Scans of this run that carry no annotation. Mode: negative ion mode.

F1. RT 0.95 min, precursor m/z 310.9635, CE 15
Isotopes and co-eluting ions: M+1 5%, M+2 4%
- 85.029	57
- 85.075	37
- 87.009	80
- 94.030	43
- 96.960	25
- 111.008	1000
- 112.009	21
- 112.013	60
- 129.016	49
- 132.065	27
- 134.958	34
- 154.998	36
- 156.895	48
- 164.925	46
- 173.006	34
- 173.984	80
- 191.019	214
- 192.021	203
- 199.987	39
- 221.949	27
- 222.135	52
- 229.020	48
- 250.034	41
- 251.041	69

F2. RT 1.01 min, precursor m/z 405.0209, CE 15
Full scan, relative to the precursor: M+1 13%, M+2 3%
- 67.019	24
- 85.029	65
- 87.009	107
- 111.008	1000
- 112.012	40
- 129.019	64
- 173.010	22
- 191.018	637
- 192.020	48

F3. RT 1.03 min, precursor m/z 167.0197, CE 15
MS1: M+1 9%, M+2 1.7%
- 83.052	342
- 124.016	854
- 125.010	585
- 126.022	366
- 151.885	756
- 167.017	1000

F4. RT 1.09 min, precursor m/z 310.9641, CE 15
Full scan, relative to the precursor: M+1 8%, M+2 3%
- 98.956	170
- 110.950	161
- 110.993	179
- 111.008	1000
- 113.940	205
- 130.943	223
- 131.080	143
- 151.886	277
- 152.916	158
- 153.882	205
- 156.877	134
- 156.898	152
- 156.961	205
- 161.071	196
- 165.016	170
- 170.886	152
- 181.057	330
- 182.013	188
- 183.010	161
- 188.001	393
- 189.996	143
- 191.017	804
- 268.831	161
- 302.316	232

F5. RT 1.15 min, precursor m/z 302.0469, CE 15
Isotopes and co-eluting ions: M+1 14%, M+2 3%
- 66.035	29
- 96.007	63
- 96.018	28
- 102.053	21
- 110.024	1000
- 111.026	29
- 111.029	68
- 124.041	33
- 128.033	170
- 129.041	61
- 134.060	26
- 146.043	42
- 150.020	21
- 152.074	94
- 155.047	23
- 188.038	27
- 209.000	22
- 223.039	24
- 237.159	20
- 240.046	27
- 240.051	37
- 285.035	27

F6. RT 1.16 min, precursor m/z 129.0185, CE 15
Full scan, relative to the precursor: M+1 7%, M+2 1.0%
- 62.447	1000

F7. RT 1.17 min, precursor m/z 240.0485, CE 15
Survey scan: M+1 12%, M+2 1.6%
- 94.030	146
- 110.024	1000
- 111.009	59
- 127.040	106
- 179.084	106

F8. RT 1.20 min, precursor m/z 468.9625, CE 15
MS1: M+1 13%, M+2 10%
- 87.045	45
- 143.033	30
- 222.989	1000
- 223.992	67
- 224.984	39
- 282.000	21

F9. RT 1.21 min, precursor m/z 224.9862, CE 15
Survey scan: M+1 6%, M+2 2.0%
- 53.042	340
- 72.044	920
- 73.027	600
- 79.955	400
- 96.017	520
- 96.961	417
- 98.036	660
- 113.038	740
- 123.018	780
- 127.049	680
- 135.911	506
- 135.917	444
- 139.048	520
- 144.038	480
- 152.920	300
- 159.064	512
- 159.069	349
- 160.066	440
- 166.020	500
- 188.851	320
- 196.050	1000
- 224.984	640

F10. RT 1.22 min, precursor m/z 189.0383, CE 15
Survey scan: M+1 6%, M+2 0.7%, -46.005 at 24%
- 86.000	56
- 99.006	99
- 107.037	219
- 108.045	1000
- 109.049	95
- 110.045	44
- 111.007	510
- 111.029	73
- 112.012	46
- 120.848	63
- 139.001	36
- 147.026	56
- 173.006	39
- 176.218	39

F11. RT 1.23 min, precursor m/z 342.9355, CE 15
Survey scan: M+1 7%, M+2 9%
- 79.956	214
- 85.028	187
- 86.023	207
- 89.011	364
- 97.026	187
- 123.007	275
- 124.039	187
- 130.877	187
- 136.037	275
- 138.017	175
- 147.027	462
- 155.822	305
- 163.073	443
- 164.030	197
- 164.944	325
- 166.043	646
- 167.019	275
- 171.945	640
- 172.006	1000
- 177.051	275
- 187.006	197
- 187.022	256
- 194.041	334
- 206.837	177
- 212.986	197
- 214.015	886
- 218.010	581
- 222.989	925
- 225.979	334
- 229.021	266
- 254.854	197
- 256.941	236
- 259.007	236
- 264.020	649
- 274.921	207
- 289.014	325

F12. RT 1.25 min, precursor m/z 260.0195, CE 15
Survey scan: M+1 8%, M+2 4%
- 74.024	26
- 79.957	52
- 93.034	207
- 107.050	32
- 119.049	960
- 120.052	83
- 121.028	334
- 135.044	122
- 136.077	24
- 150.031	353
- 163.039	294
- 164.039	25
- 165.054	69
- 180.065	1000
- 181.068	132
- 185.997	26
- 199.005	339
- 200.009	30
- 214.999	232
- 260.020	313

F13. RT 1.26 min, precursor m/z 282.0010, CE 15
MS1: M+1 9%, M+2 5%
- 72.010	128
- 77.038	22
- 79.957	34
- 80.975	23
- 102.947	19
- 106.042	40
- 107.050	211
- 108.054	27
- 110.024	19
- 112.000	49
- 114.056	37
- 119.048	49
- 119.052	17
- 124.874	26
- 127.048	24
- 133.028	22
- 134.058	120
- 134.066	34
- 135.042	20
- 154.045	16
- 156.043	30
- 161.997	23
- 174.051	17
- 187.005	313
- 188.008	16
- 199.005	16
- 202.047	474
- 203.049	53
- 204.048	25
- 207.077	42
- 208.985	39
- 214.014	19
- 218.973	16
- 222.843	21
- 256.298	16
- 282.000	1000

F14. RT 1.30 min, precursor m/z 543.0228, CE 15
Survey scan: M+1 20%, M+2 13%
- 111.009	106
- 133.905	106
- 141.994	122
- 142.946	130
- 145.060	114
- 147.029	159
- 164.039	163
- 187.004	106
- 192.019	146
- 197.062	126
- 199.004	224
- 201.031	110
- 202.988	146
- 203.104	114
- 216.004	114
- 222.990	110
- 235.026	122
- 237.952	110
- 243.032	134
- 254.043	114
- 260.019	1000
- 263.020	288
- 282.002	454
- 282.010	156
- 283.134	134
- 310.927	163
- 314.305	134
- 348.978	126
- 353.012	118
- 384.074	163
- 384.259	130
- 388.987	142
- 390.951	191
- 423.930	110
- 432.020	138
- 508.819	142

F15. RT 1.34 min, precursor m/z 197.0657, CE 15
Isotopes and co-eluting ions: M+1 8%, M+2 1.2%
- 72.045	396
- 85.029	1000
- 85.096	312
- 96.957	312
- 98.037	604
- 130.086	625
- 139.889	438

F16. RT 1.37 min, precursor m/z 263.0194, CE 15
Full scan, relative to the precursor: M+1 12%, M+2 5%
- 79.957	79
- 89.025	33
- 92.023	88
- 93.033	83
- 96.958	26
- 96.961	49
- 101.025	33
- 110.024	44
- 121.030	579
- 123.019	35
- 123.045	68
- 129.923	79
- 129.959	75
- 133.031	37
- 135.030	341
- 135.913	33
- 140.036	50
- 147.030	48
- 147.894	33
- 150.030	1000
- 151.016	37
- 152.894	57
- 161.955	70
- 165.053	129
- 166.060	96
- 183.069	136
- 194.984	55
- 197.960	42
- 217.001	39
- 246.826	66

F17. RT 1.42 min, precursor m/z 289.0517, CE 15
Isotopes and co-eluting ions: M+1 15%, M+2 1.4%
- 79.959	236
- 99.009	505
- 122.033	618
- 127.955	236
- 152.042	360
- 152.071	1000
- 155.882	169
- 155.947	214
- 163.923	270
- 167.042	214
- 174.058	214
- 185.010	180
- 190.981	236
- 210.962	157
- 232.025	888
- 234.044	258
- 242.022	191
- 243.135	191
- 257.994	303
- 261.955	292

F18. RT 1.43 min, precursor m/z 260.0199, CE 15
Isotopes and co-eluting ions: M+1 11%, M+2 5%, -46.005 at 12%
- 57.035	245
- 59.057	108
- 80.035	173
- 88.042	194
- 93.035	143
- 116.014	266
- 116.927	223
- 118.942	417
- 119.048	605
- 119.052	323
- 121.029	1000
- 122.034	144
- 127.053	626
- 127.965	180
- 133.033	187
- 138.017	295
- 147.024	216
- 148.051	353
- 149.039	151
- 150.031	568
- 150.080	122
- 155.037	115
- 162.058	180
- 163.038	410
- 165.055	245
- 167.058	331
- 180.066	561
- 181.071	302
- 181.786	151
- 183.041	115
- 185.998	122
- 192.977	173
- 196.957	151
- 198.054	317
- 203.016	496
- 237.008	130

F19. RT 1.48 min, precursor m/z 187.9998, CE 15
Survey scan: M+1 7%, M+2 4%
- 79.957	101
- 80.076	30
- 85.029	33
- 99.041	22
- 107.035	103
- 107.049	69
- 108.022	138
- 108.044	1000
- 109.028	169
- 109.047	128
- 111.006	46
- 162.894	23
- 172.904	62
- 188.002	86

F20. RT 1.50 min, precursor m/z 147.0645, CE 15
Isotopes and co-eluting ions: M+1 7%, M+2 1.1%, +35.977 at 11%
- 101.060	1000
- 137.020	955
- 143.118	909
- 147.068	682

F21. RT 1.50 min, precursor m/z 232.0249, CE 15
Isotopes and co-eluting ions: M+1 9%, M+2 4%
- 54.008	33
- 55.942	105
- 79.956	36
- 109.062	32
- 109.066	65
- 122.036	79
- 123.045	67
- 124.041	60
- 137.023	53
- 150.053	43
- 152.070	1000
- 153.051	81
- 153.074	148
- 156.979	165
- 168.797	35
- 169.045	38
- 173.042	50
- 185.104	64
- 214.871	88

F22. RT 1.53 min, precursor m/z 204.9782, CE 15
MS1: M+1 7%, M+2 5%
- 69.035	21
- 79.017	51
- 79.956	49
- 80.964	52
- 97.029	228
- 99.005	21
- 107.011	24
- 124.039	71
- 125.023	1000
- 126.026	36
- 204.977	149

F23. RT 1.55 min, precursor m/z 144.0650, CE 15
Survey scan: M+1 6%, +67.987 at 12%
- 59.554	643
- 100.074	1000

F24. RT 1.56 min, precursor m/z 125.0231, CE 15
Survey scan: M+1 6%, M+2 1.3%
- 63.946	650
- 125.025	1000

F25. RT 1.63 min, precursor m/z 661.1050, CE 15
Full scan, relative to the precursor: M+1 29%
- 85.029	181
- 102.026	162
- 113.945	138
- 174.090	175
- 175.024	231
- 175.060	262
- 194.046	150
- 197.002	131
- 209.040	138
- 254.910	269
- 267.000	156
- 288.949	150
- 291.088	256
- 293.069	225
- 300.084	231
- 308.977	150
- 311.034	394
- 319.060	1000
- 328.044	356
- 336.056	156
- 340.130	262
- 341.031	228
- 341.043	653
- 350.875	138
- 351.047	162
- 361.015	138
- 377.921	312
- 383.985	200
- 443.937	138
- 500.979	238
- 517.053	331
- 559.058	144
- 593.057	150
- 615.020	138
- 631.054	175
- 661.097	463

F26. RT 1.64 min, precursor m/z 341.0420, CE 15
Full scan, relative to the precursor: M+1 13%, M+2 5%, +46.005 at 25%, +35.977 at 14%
- 71.011	239
- 72.007	260
- 98.024	310
- 113.022	310
- 136.039	277
- 147.050	282
- 149.984	366
- 151.037	437
- 157.071	392
- 157.077	734
- 159.029	1000
- 162.999	253
- 166.045	322
- 175.049	268
- 184.068	507
- 192.028	211
- 192.040	465
- 198.066	211
- 201.020	253
- 201.061	648
- 204.019	253
- 207.970	211
- 209.075	366
- 210.910	268
- 220.077	310
- 223.020	239
- 226.929	296
- 234.068	253
- 254.078	282
- 278.064	774
- 285.048	239
- 292.091	296
- 298.012	591
- 299.126	282
- 311.036	268
- 323.161	282

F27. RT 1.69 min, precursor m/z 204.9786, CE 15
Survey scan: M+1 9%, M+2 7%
- 80.064	82
- 81.021	98
- 81.035	152
- 99.043	152
- 117.056	125
- 125.024	1000
- 125.045	93

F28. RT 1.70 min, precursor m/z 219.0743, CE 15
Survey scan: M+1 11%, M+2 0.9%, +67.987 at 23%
- 79.956	30
- 95.013	88
- 121.030	25
- 123.008	670
- 124.015	1000
- 125.018	138
- 126.021	47
- 139.039	183

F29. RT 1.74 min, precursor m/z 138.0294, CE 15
- 95.937	625
- 121.030	750
- 123.004	1000

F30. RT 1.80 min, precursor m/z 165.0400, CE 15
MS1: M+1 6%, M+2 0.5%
- 65.998	26
- 80.025	56
- 106.027	21
- 108.019	632
- 109.022	35
- 165.040	1000

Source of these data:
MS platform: Waters SYNAPT G2-S
